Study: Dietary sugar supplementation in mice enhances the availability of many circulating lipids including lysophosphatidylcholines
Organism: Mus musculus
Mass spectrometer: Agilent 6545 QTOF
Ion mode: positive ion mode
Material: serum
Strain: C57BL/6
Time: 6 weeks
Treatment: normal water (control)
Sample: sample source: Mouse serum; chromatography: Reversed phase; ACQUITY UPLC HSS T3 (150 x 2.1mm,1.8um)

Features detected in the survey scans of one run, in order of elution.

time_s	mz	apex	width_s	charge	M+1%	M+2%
114	443.3	1.2e3	7	-	-	-
114	924.8	9.5e2	88	-	-	-
114	968.8	5.6e2	67	-	-	-
114	280.3	4.0e2	4	-	-	-
114	588.8	3.7e2	3	-	-	-
114	240.2	3.7e2	5	-	-	-
114	368.3	1.2e3	8	-	-	-
114	351.2	1.0e3	7	-	-	-
114	398.3	8.0e2	10	-	-	-
114	357.2	4.5e2	4	-	-	-
114	760.5	3.3e2	5	-	-	-
115	425.3	1.4e3	6	-	-	-
115	163.1	1.1e3	5	-	-	-
115	716.4	3.9e2	13	-	-	-
115	306.3	3.7e2	7	-	-	-
116	219.1	5.9e2	6	-	-	-
116	157.1	4.6e2	6	-	-	-
116	246.2	5.3e2	6	-	-	-
116	189.1	4.7e2	8	-	-	-
117	427.1	1.3e3	8	-	-	-
117	411.2	7.7e2	8	-	-	-
117	622.4	6.5e2	6	-	-	-
117	623.4	4.7e2	8	-	-	-
117	533.3	4.6e2	7	-	-	-
117	165.1	3.2e2	4	-	-	-
117	811.3	1.9e3	6	1	52	-
117	490.3	1.1e3	8	-	-	-
117	159.1	1.0e3	6	-	-	-
117	508.2	7.4e2	6	-	-	-
117	514.4	5.0e2	9	-	-	-
117	231.1	4.1e2	5	-	-	-
118	264.1	6.1e2	7	-	-	-
118	447.3	5.6e2	12	-	-	-
118	418.2	5.0e2	9	-	-	-
118	505.3	1.5e3	5	1	30	-
118	163.1	8.0e2	4	-	-	-
118	233.1	3.3e2	2	-	-	-
118	601.4	3.2e2	7	-	-	-
119	203.1	1.2e3	7	-	-	-
119	185.1	7.1e2	8	-	-	-
119	428.1	3.9e2	5	-	-	-
119	177.1	3.4e2	4	-	-	-
119	219.2	9.7e2	5	-	-	-
119	209.2	5.7e2	14	-	-	-
119	158.2	5.0e2	5	-	-	-
119	223.2	4.1e2	3	-	-	-
119	223.2	3.3e2	10	-	-	-
120	446.3	1.7e3	8	-	-	-
120	433.2	9.9e2	9	-	-	-
120	445.2	5.7e2	11	-	-	-
120	848.5	3.9e2	28	-	-	-
120	813.3	3.3e2	6	-	-	-
120	254.2	3.2e2	4	-	-	-
120	557.4	5.2e2	12	-	-	-
121	456.3	9.6e2	7	-	-	-
121	760.5	3.3e2	16	-	-	-
121	327.2	3.3e2	7	-	-	-
121	385.2	3.2e2	4	-	-	-
121	1320.7	5.0e2	137	-	-	-
121	535.8	4.3e2	8	-	-	-
121	513.8	4.2e2	13	-	-	-
122	513.3	6.7e2	11	-	-	-
122	686.4	4.9e2	2	-	-	-
123	309.1	8.2e2	7	-	-	-
123	409.3	5.6e2	6	-	-	-
123	579.4	5.5e2	11	-	-	-
123	483.4	4.4e2	6	-	-	-
123	491.8	3.9e2	10	-	-	-
123	1008.6	3.1e2	6	-	-	-
123	254.2	4.9e2	3	-	-	-
123	300.2	4.1e2	3	-	-	-
123	412.9	3.9e2	4	-	-	-
123	557.9	3.8e2	4	-	-	-
123	219.2	3.2e2	4	-	-	-
123	390.9	3.1e2	4	-	-	-
124	251.1	3.5e2	5	-	-	-
124	1254.7	3.3e2	6	-	-	-
124	535.3	6.7e2	10	-	-	-
125	501.4	1.0e3	7	1	29	-
125	964.6	4.1e2	9	-	-	-
125	572.4	4.1e2	9	-	-	-
125	876.5	8.6e2	10	-	-	-
125	920.6	5.6e2	11	1	66	-
125	267.2	4.6e2	8	-	-	-
126	528.9	8.4e2	48	-	-	-
126	491.3	7.2e2	15	-	-	-
126	254.2	4.2e2	3	-	-	-
126	237.2	3.3e2	6	-	-	-
126	566.8	2.9e2	10	-	-	-
126	251.2	3.9e2	5	-	-	-
126	543.3	2.8e2	3	-	-	-
127	788.5	1.4e3	10	1	44	-
127	253.2	6.7e2	6	-	-	-
127	318.3	4.8e2	5	-	-	-
127	469.3	8.1e2	10	-	-	-
127	447.3	6.5e2	13	-	-	-
127	247.2	4.4e2	2	-	-	-
127	444.3	4.2e2	5	-	-	-
127	877.5	4.0e2	10	-	-	-
128	832.5	1.1e3	10	1	44	-
